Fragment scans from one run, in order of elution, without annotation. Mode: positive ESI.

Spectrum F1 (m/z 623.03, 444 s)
{"mass": [623.03,558.02,541.01,540.00,478.98,477.98,475.99,457.98,455.98,415.97,413.97,393.96,353.95,351.95,331.94,290.92,289.93,269.92],
 "RelativeIntensity": [1000,246,93,801,40,279,186,49,153,106,124,169,38,65,93,42,54,37]}

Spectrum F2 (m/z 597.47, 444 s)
{"mass": [597.47,595.28,542.19,222.88,200.94,190.91],
 "RelativeIntensity": [1000,47,73,40,88,43]}

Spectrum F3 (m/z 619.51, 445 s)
{"mass": [558.01,540.00,477.99,475.99,457.98,455.98,415.97,413.97,408.42,407.42,393.96,389.41,351.95,331.94,141.03,111.09,97.07,95.06],
 "RelativeIntensity": [280,1000,324,192,68,203,133,113,63,192,215,96,78,100,88,97,114,77]}

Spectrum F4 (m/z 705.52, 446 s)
{"mass": [705.61,705.51,703.47,701.98,663.48,657.46,643.50,642.50,641.50,500.40,479.37,467.36,454.35,226.93,184.87,158.94],
 "RelativeIntensity": [12,1000,18,11,43,26,14,71,353,14,15,11,14,13,12,11]}

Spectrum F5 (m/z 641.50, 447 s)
{"mass": [641.50,641.40,622.05,520.51,500.47,465.42,264.26,226.94,200.93],
 "RelativeIntensity": [1000,6,6,6,6,13,8,6,6]}

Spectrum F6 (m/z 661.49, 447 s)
{"mass": [661.49,659.43,627.92,558.48,519.26,439.20,433.44,398.82],
 "RelativeIntensity": [1000,33,21,11,14,17,12,12]}

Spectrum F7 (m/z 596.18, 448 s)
{"mass": [596.18,593.30,592.71,570.19,569.19,568.18,552.16,550.18,523.15,508.14,496.15,495.16,494.16,494.11,481.14,468.14,184.87,158.94],
 "RelativeIntensity": [1000,54,51,59,92,216,71,108,54,48,104,87,63,75,52,41,83,50]}

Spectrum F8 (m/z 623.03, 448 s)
{"mass": [623.03,558.02,541.01,540.00,478.98,477.98,475.99,457.98,455.98,415.97,413.97,395.96,393.96,373.96,351.95,331.94,291.93,289.93],
 "RelativeIntensity": [1000,288,86,854,38,331,169,44,171,111,111,40,167,43,62,82,44,67]}

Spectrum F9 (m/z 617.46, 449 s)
{"mass": [617.46,558.01,540.01,477.99,475.99,457.98,455.98,415.97,413.97,395.96,393.96,373.96,353.94,351.95,333.94,331.94,289.93,287.93],
 "RelativeIntensity": [1000,350,946,390,284,69,254,116,180,63,222,67,60,94,44,156,66,51]}

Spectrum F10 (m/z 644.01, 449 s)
{"mass": [642.50,641.74,641.50,641.41,640.91,520.50,503.50,502.50,264.25,184.87,158.94],
 "RelativeIntensity": [542,67,1000,60,36,110,37,56,37,62,41]}

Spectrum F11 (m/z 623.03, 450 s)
{"mass": [623.03,558.01,541.01,540.00,478.98,477.99,475.99,457.98,455.98,415.97,413.97,393.96,353.95,351.95,331.94,291.93,289.93],
 "RelativeIntensity": [1000,298,85,896,36,325,190,57,180,78,110,205,46,70,92,41,63]}

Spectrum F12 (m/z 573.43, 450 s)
{"mass": [573.43,571.42,490.01,418.31,384.78,357.20,346.78,252.86,184.87,128.93],
 "RelativeIntensity": [1000,14,12,12,11,15,13,12,41,25]}

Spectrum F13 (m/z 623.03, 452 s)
{"mass": [623.03,558.01,541.01,540.00,478.98,477.98,475.99,457.98,455.98,415.97,413.97,393.96,353.95,351.95,331.94,329.95,289.93,269.92],
 "RelativeIntensity": [1000,298,89,857,65,379,204,64,190,111,126,204,39,69,94,37,50,48]}

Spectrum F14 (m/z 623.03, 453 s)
{"mass": [623.03,558.01,541.01,540.00,478.98,477.98,475.99,457.98,455.98,415.97,413.97,393.96,353.95,351.95,331.94,291.93,290.91,289.93],
 "RelativeIntensity": [1000,283,108,927,40,353,215,52,174,113,146,198,44,75,106,42,43,67]}

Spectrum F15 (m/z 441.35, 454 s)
{"mass": [441.35,184.87],
 "RelativeIntensity": [1000,122]}

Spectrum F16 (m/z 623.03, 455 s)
{"mass": [623.03,558.02,541.01,540.00,477.99,475.99,457.98,455.98,415.97,413.97,393.96,353.94,351.95,331.94,291.93,289.93,269.92],
 "RelativeIntensity": [1000,295,84,833,323,185,45,165,122,116,218,41,67,87,35,65,36]}

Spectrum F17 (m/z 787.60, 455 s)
{"mass": [787.59,787.50,784.19,291.11,184.87],
 "RelativeIntensity": [1000,58,25,21,32]}

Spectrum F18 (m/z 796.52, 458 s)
{"mass": [796.52,794.53,789.44,506.68,377.21,346.78,226.93,200.93,184.87,144.05,133.06,89.03],
 "RelativeIntensity": [1000,22,16,16,15,16,28,21,19,28,17,23]}

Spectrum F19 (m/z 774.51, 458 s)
{"mass": [774.77,774.51,772.53,772.02,487.31,377.21,344.08,322.88,292.22,284.80,226.93,200.93,188.08,177.09,166.07,144.05,133.06,73.03],
 "RelativeIntensity": [12,1000,28,23,9,11,9,9,11,10,12,22,20,28,16,10,25,12]}

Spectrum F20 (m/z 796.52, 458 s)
{"mass": [796.52,793.55,730.47,394.88,351.92,333.18,284.80,254.12,188.08,184.87,131.05,89.03],
 "RelativeIntensity": [1000,38,45,39,39,42,37,48,36,45,41,58]}

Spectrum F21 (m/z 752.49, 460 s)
{"mass": [752.84,752.72,752.63,752.49,752.36,752.31,750.51,750.02,749.56,446.71,346.78,311.13,184.87,177.09,166.07,144.05,133.06,89.03],
 "RelativeIntensity": [6,13,7,1000,7,8,9,12,6,8,7,6,8,17,11,33,14,18]}

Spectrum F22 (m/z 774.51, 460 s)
{"mass": [774.51,708.46,369.78,336.92,200.93,174.93,133.06],
 "RelativeIntensity": [1000,30,28,57,28,38,29]}

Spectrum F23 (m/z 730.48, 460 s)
{"mass": [730.69,730.48,728.00,700.97,700.47,602.60,406.73,333.18,325.26,320.85,232.11,221.12,177.09,133.06,85.07],
 "RelativeIntensity": [6,1000,12,8,7,9,7,12,7,9,7,11,12,22,9]}

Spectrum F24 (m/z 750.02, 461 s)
{"mass": [747.52,622.60,611.03,446.71,432.16,431.17,188.08,184.87,177.09,144.05,133.06,89.03],
 "RelativeIntensity": [1000,90,106,106,87,78,120,199,101,225,225,110]}

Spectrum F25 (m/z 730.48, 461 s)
{"mass": [730.67,730.48,730.25,728.50,276.14,184.87,178.10,177.09,166.07,133.06,97.08,89.03,87.01],
 "RelativeIntensity": [5,1000,6,8,6,6,6,16,10,18,6,8,8]}

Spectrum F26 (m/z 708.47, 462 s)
{"mass": [708.67,708.46,708.25,705.98,705.51,226.93,221.12,188.08,178.09,177.09,166.07,155.08,146.07,144.06,133.06,124.05,97.07,89.04],
 "RelativeIntensity": [10,1000,8,9,11,6,11,11,8,11,19,16,8,10,36,9,7,7]}

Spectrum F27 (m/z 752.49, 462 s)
{"mass": [752.49,752.39,722.99,716.46,708.45,686.45,341.33,285.80,284.90,283.01,252.87,186.61,184.87,158.95,133.06,90.94],
 "RelativeIntensity": [1000,46,72,46,48,71,46,44,43,46,57,46,62,59,47,43]}

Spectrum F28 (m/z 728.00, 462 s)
{"mass": [727.99,720.01,699.48,512.28,342.76,320.86,311.27,284.80,226.93,221.12,210.10,188.09,177.09,166.07,158.94,144.05,133.06,89.03],
 "RelativeIntensity": [616,384,354,341,349,707,341,754,379,535,366,328,457,470,440,785,1000,646]}

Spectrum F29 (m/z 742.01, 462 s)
{"mass": [739.48,738.96,738.46,710.47,709.97,709.80,709.47,708.97,708.46,664.02,637.36,446.73,336.91,284.80,226.94,200.93,184.87,158.94],
 "RelativeIntensity": [39,95,62,46,136,36,253,640,1000,37,36,34,51,47,51,43,49,49]}

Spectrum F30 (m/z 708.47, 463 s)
{"mass": [708.47,708.26,706.49,705.51,377.21,177.09,166.07,144.05,133.06,89.03],
 "RelativeIntensity": [1000,6,6,8,5,7,9,11,12,7]}

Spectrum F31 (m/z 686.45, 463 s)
{"mass": [686.72,686.45,284.80,210.11,177.09,166.07,144.05,133.06],
 "RelativeIntensity": [6,1000,6,6,10,9,8,20]}

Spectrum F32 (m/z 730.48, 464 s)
{"mass": [730.48,730.40,664.94,467.30,446.71,394.81,390.85,320.85,226.94],
 "RelativeIntensity": [1000,46,57,44,47,46,71,98,61]}

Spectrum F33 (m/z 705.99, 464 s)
{"mass": [705.98,703.49,644.01,510.94,444.70,419.21,362.84,334.20,226.93,210.10,184.87,133.06,85.07],
 "RelativeIntensity": [908,1000,415,379,359,482,369,344,990,390,415,482,420]}

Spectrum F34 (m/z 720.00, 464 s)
{"mass": [716.95,716.46,687.96,687.45,686.95,686.45,685.16,672.42,446.71,443.10,369.78,284.80,226.94],
 "RelativeIntensity": [58,33,62,366,640,1000,37,32,44,52,41,62,41]}

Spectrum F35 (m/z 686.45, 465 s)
{"mass": [686.62,686.45,684.47,377.21,188.09,177.09,166.07,144.05,133.06,89.03],
 "RelativeIntensity": [7,1000,6,7,6,13,16,6,10,8]}

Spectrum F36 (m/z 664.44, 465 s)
{"mass": [664.44,664.26,622.03,177.09,166.07,144.05,133.06,89.03],
 "RelativeIntensity": [1000,5,17,8,14,9,19,10]}

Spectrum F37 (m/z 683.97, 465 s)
{"mass": [684.02,614.34,485.34,427.29,358.26,346.78,341.34,324.80,232.11,221.12,188.09,184.87,177.09,166.07,161.09,158.94,133.06,89.03],
 "RelativeIntensity": [281,214,238,232,348,336,212,194,432,244,504,467,235,325,197,426,1000,241]}

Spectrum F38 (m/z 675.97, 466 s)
{"mass": [673.44,672.93,672.42,643.43,642.93,642.43,618.14,617.15,616.15,324.79,239.02,200.93,184.87,133.06,90.95],
 "RelativeIntensity": [184,335,154,261,518,1000,58,50,100,68,47,201,70,83,61]}

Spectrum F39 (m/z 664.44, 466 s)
{"mass": [664.59,664.44,622.03,333.18,144.05,133.06,131.05,89.03],
 "RelativeIntensity": [8,1000,23,5,8,22,5,6]}

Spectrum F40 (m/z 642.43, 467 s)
{"mass": [642.82,642.42,642.33,177.09,166.07,144.05,133.06,89.03],
 "RelativeIntensity": [7,1000,6,14,7,11,23,14]}

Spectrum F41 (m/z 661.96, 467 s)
{"mass": [659.42,659.27,657.38,622.03,446.71,388.84,329.23,320.85,284.80,254.13,252.86,250.87,221.12,188.08,177.09,166.57,144.55,133.06],
 "RelativeIntensity": [304,400,422,713,496,400,448,1000,309,674,578,304,417,300,630,383,374,404]}

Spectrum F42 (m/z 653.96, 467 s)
{"mass": [650.91,650.39,621.92,621.41,620.91,620.41,594.18,371.10,355.06,320.85,318.13,312.83,285.80,242.84,226.93,177.09,149.02,133.06],
 "RelativeIntensity": [170,74,79,214,1000,793,74,81,141,119,89,82,136,87,74,84,74,195]}

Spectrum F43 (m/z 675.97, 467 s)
{"mass": [643.93,643.44,642.92,642.43,200.93],
 "RelativeIntensity": [130,219,522,1000,58]}

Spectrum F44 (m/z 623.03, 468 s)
{"mass": [623.03,621.41,620.91,620.41,558.01,541.01,540.00,477.99,475.99,457.98,455.98,415.97,413.97,393.96,353.94,351.95,331.94,289.93],
 "RelativeIntensity": [771,341,902,1000,199,62,673,263,151,52,133,99,91,142,39,56,73,43]}

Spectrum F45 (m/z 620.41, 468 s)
{"mass": [620.41,559.02,558.02,541.00,540.00,478.98,477.98,475.99,457.98,455.98,415.97,413.97,393.96,351.95,331.94,166.07,144.05,89.03],
 "RelativeIntensity": [1000,8,58,20,202,8,63,33,13,25,21,17,32,10,8,8,14,9]}

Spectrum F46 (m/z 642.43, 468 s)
{"mass": [642.68,642.42,640.15,633.70,521.51,520.50,502.53,444.71,377.21,313.26,264.25,221.12,210.09,184.87,175.08,166.07,144.05,133.06],
 "RelativeIntensity": [8,1000,14,7,9,8,9,7,13,8,8,7,7,8,7,16,11,12]}

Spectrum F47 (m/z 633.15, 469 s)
{"mass": [633.15,599.40,598.91,598.39,373.09,358.06,357.06,356.07,355.06,299.05,286.99,223.05],
 "RelativeIntensity": [1000,9,12,31,6,7,10,12,12,5,7,7]}

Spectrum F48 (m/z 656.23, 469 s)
{"mass": [656.44,621.92,621.41,620.92,620.41,581.18,467.11,446.71,429.08,404.73,371.09,361.01,356.07,355.07,346.78,320.86,184.87,91.03],
 "RelativeIntensity": [124,109,298,678,1000,40,53,68,55,46,94,40,53,130,121,48,115,52]}

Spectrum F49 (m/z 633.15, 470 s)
{"mass": [633.15,599.90,599.40,598.90,598.40,373.09,357.06,356.06,355.06,301.05,286.99,286.00,223.05,184.87],
 "RelativeIntensity": [1000,6,25,40,81,7,15,11,9,7,6,5,7,7]}

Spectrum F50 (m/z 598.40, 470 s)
{"mass": [598.40,598.32,188.09,177.09,166.07,144.05,133.06,89.03],
 "RelativeIntensity": [1000,6,7,9,7,9,8,7]}

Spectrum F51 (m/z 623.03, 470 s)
{"mass": [623.03,621.42,620.91,620.41,558.01,541.00,540.00,477.98,475.99,455.98,415.96,413.97,393.96,351.95,331.94,289.93],
 "RelativeIntensity": [1000,79,154,182,213,89,755,282,142,104,67,85,167,48,75,38]}

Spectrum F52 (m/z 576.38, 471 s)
{"mass": [576.38,188.08,184.87,166.07,133.06,89.03],
 "RelativeIntensity": [1000,6,6,8,6,8]}

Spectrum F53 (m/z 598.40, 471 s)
{"mass": [598.40,598.31,596.18,446.71,346.78,314.23,284.80,226.94,222.12,200.93,184.87,177.09,166.07,158.94,144.05,133.06,111.09,89.03],
 "RelativeIntensity": [1000,13,13,16,15,8,10,21,8,12,16,8,18,20,15,24,11,14]}

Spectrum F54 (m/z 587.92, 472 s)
{"mass": [587.54,558.02,555.37,554.87,554.37,349.92,346.78,342.76,324.80,320.86,216.91,200.94,185.87,184.87,133.06],
 "RelativeIntensity": [248,97,340,541,1000,100,273,84,105,111,79,78,119,184,163]}

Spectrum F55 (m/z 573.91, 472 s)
{"mass": [572.03,569.32,507.28,377.21,346.78,333.18,284.80,265.16,184.87,181.98,177.09,166.07,158.94,144.05,133.06,117.06,89.03],
 "RelativeIntensity": [166,240,283,279,528,200,243,166,367,150,753,531,197,447,1000,188,605]}

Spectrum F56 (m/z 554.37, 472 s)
{"mass": [554.37,177.09,166.07,144.05,133.06,89.03],
 "RelativeIntensity": [1000,8,6,7,14,7]}

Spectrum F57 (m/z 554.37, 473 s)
{"mass": [554.37,551.63,284.80,184.87,177.09,166.07,133.06],
 "RelativeIntensity": [1000,6,7,8,9,7,10]}

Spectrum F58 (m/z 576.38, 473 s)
{"mass": [576.38,574.53,414.77,346.78,340.18,284.81,184.87,144.05,89.03],
 "RelativeIntensity": [1000,17,10,23,14,10,28,13,21]}

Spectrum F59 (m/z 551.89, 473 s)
{"mass": [551.64,543.89,421.24,355.05,333.18,284.81,216.91,188.58,188.09,184.87,177.09,166.07,158.94,144.05,133.06,107.94,89.03,85.07],
 "RelativeIntensity": [247,137,173,139,146,203,133,159,315,398,195,294,173,1000,687,156,510,156]}

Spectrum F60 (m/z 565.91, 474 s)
{"mass": [533.36,532.86,532.36,347.78,346.78,327.32,310.29,302.81,294.85,284.80,284.29,282.26,281.28,265.26,242.83,226.93,184.87,158.94],
 "RelativeIntensity": [171,362,1000,91,139,118,86,84,89,161,65,129,76,65,243,209,158,106]}

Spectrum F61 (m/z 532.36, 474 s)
{"mass": [532.35,529.85,529.35,525.28,232.11,226.93,188.09,184.87,144.06,133.06,89.03],
 "RelativeIntensity": [1000,5,5,8,5,8,7,5,12,11,6]}

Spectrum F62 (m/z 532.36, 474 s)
{"mass": [532.36,184.87,177.09,166.07,144.05,133.06,89.03],
 "RelativeIntensity": [1000,6,5,5,7,9,9]}

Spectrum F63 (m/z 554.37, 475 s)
{"mass": [554.37,551.63,447.70,385.24,346.78,310.84,284.80,226.93,184.87,144.05,89.03],
 "RelativeIntensity": [1000,61,26,17,23,15,19,17,27,30,31]}

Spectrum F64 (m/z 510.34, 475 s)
{"mass": [510.34,481.26,339.19,283.25,269.85,221.13,186.88,184.87,144.05,133.06,102.04],
 "RelativeIntensity": [1000,6,7,11,7,7,6,22,10,17,12]}

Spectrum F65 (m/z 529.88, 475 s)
{"mass": [527.38,525.28,378.20,346.78,333.17,284.80,226.94,210.10,200.93,190.88,184.87,177.09,166.07,158.94,145.06,144.05,133.06,90.95],
 "RelativeIntensity": [121,126,123,380,109,123,279,179,144,199,1000,261,158,201,107,129,206,112]}

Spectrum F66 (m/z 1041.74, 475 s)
{"mass": [1041.74,1041.62,596.68,439.21,226.93,184.87],
 "RelativeIntensity": [1000,26,23,31,24,41]}

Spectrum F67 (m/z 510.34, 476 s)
{"mass": [510.45,510.34,507.33,481.25,184.87,182.88,177.09,166.07,144.06,142.92,133.06,89.03,85.07],
 "RelativeIntensity": [7,1000,6,6,21,6,10,6,5,6,5,7,5]}

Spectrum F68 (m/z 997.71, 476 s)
{"mass": [997.71,997.57,994.75,993.74,447.71,320.85,226.94,158.94,140.05],
 "RelativeIntensity": [1000,9,18,8,10,9,12,9,8]}

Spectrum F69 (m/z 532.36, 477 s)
{"mass": [532.36,425.19,346.78,284.80,262.24,252.85,185.87,184.87,158.94],
 "RelativeIntensity": [1000,44,74,93,68,44,49,188,71]}

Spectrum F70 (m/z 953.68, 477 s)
{"mass": [953.68,953.51,346.78,178.10],
 "RelativeIntensity": [1000,8,6,5]}

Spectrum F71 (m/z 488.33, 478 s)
{"mass": [488.55,488.33,486.11,452.19,346.79,242.84,184.87,158.94,144.05,102.99,89.03],
 "RelativeIntensity": [8,1000,10,8,11,9,14,15,11,8,8]}

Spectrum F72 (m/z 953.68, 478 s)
{"mass": [953.68,949.72,461.08,446.71,158.94,132.96,89.03],
 "RelativeIntensity": [1000,7,5,9,5,5,14]}

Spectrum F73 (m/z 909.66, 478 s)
{"mass": [909.83,909.65,446.71,284.80],
 "RelativeIntensity": [6,1000,8,5]}

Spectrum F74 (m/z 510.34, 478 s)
{"mass": [510.34,507.37,357.19,347.78,302.82,284.80,257.25,256.25,242.83,184.87,183.04,142.91,133.06,128.93,90.95],
 "RelativeIntensity": [1000,71,62,80,67,65,60,53,68,285,83,198,70,52,52]}

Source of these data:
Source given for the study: Rivulariaceae
Instrument: maXis
Method: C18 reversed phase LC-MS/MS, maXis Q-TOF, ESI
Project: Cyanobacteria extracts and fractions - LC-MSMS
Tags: Rivulariaceae, Cyanobacteria
Repository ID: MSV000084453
